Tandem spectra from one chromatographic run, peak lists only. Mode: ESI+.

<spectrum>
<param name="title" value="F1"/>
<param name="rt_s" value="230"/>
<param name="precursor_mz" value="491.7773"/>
<m_z>133.081 89.057 177.106 490.219 144.073 221.131 352.131 124.076 166.083 315.147</m_z>
<h>100 55 48 29 25 17 14 11 10 9</h>
</spectrum>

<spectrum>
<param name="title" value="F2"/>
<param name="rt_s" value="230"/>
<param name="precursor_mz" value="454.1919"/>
<m_z>278.166 279.169 385.034 86.094 168.133 193.080 141.014 276.150 275.150 367.025</m_z>
<h>100 20 13 13 5 4 3 3 2 2</h>
</spectrum>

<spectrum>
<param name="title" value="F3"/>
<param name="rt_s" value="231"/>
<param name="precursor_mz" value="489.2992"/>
<m_z>133.082 89.058 177.106 144.072 487.215 102.065 221.131 352.128 124.076 334.122</m_z>
<h>100 63 49 25 20 20 16 15 14 13</h>
</spectrum>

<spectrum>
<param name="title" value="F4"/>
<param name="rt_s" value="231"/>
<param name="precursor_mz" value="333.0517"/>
<m_z>333.052 109.098 149.054 250.931 98.973 232.922 110.100 225.023 158.924 127.109</m_z>
<h>100 86 52 41 39 36 25 17 16 16</h>
</spectrum>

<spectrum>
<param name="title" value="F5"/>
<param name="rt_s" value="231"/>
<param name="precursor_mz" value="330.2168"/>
<m_z>109.098 330.216 127.108 149.055 144.097 67.053 98.974 133.096 116.982 225.024</m_z>
<h>100 41 32 15 14 8 7 6 6 6</h>
</spectrum>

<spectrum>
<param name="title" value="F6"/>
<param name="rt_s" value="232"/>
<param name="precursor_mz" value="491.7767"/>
<m_z>133.082 89.057 334.121 352.130 177.103 144.071 353.105 353.139 103.036 315.138</m_z>
<h>100 75 73 58 52 26 16 15 15 14</h>
</spectrum>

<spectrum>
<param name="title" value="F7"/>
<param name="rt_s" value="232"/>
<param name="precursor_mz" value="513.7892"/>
<m_z>133.081 89.057 512.234 177.106 144.073 166.085 165.085 221.132 385.038 102.065</m_z>
<h>100 77 57 56 39 30 22 16 15 12</h>
</spectrum>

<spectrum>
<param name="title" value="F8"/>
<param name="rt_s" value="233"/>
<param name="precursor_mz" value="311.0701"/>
<m_z>156.071 85.026 123.112 108.041 156.006 92.047 311.070 253.134 245.095 81.068</m_z>
<h>100 69 42 40 35 24 15 14 12 10</h>
</spectrum>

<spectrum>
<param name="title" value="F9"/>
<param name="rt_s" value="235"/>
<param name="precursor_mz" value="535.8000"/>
<m_z>133.081 89.057 177.106 534.247 144.072 166.084 352.130 334.121 221.130 188.097</m_z>
<h>100 65 55 47 36 22 21 14 13 10</h>
</spectrum>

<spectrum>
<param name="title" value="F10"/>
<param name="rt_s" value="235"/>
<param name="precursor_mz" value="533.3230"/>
<m_z>133.081 177.105 89.057 144.072 531.238 221.130 313.118 531.739 166.085 87.041</m_z>
<h>100 58 56 35 32 20 19 16 15 11</h>
</spectrum>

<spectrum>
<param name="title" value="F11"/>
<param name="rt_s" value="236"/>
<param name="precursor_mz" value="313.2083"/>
<m_z>85.026 123.112 253.133 149.055 144.097 151.105 86.030 81.068 98.973 313.207</m_z>
<h>100 58 20 17 13 12 11 11 8 8</h>
</spectrum>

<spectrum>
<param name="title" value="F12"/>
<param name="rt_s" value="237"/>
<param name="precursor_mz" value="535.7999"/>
<m_z>133.081 89.058 177.105 144.074 534.246 155.093 134.084 124.077 360.258 166.083</m_z>
<h>100 77 39 30 15 15 14 14 14 13</h>
</spectrum>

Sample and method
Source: Homo sapiens
MS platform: impact
Study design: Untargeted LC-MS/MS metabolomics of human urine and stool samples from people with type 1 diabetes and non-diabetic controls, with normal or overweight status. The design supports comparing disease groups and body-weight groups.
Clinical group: type 1 diabetes
Method: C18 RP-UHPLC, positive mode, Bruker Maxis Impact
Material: Urine
Project: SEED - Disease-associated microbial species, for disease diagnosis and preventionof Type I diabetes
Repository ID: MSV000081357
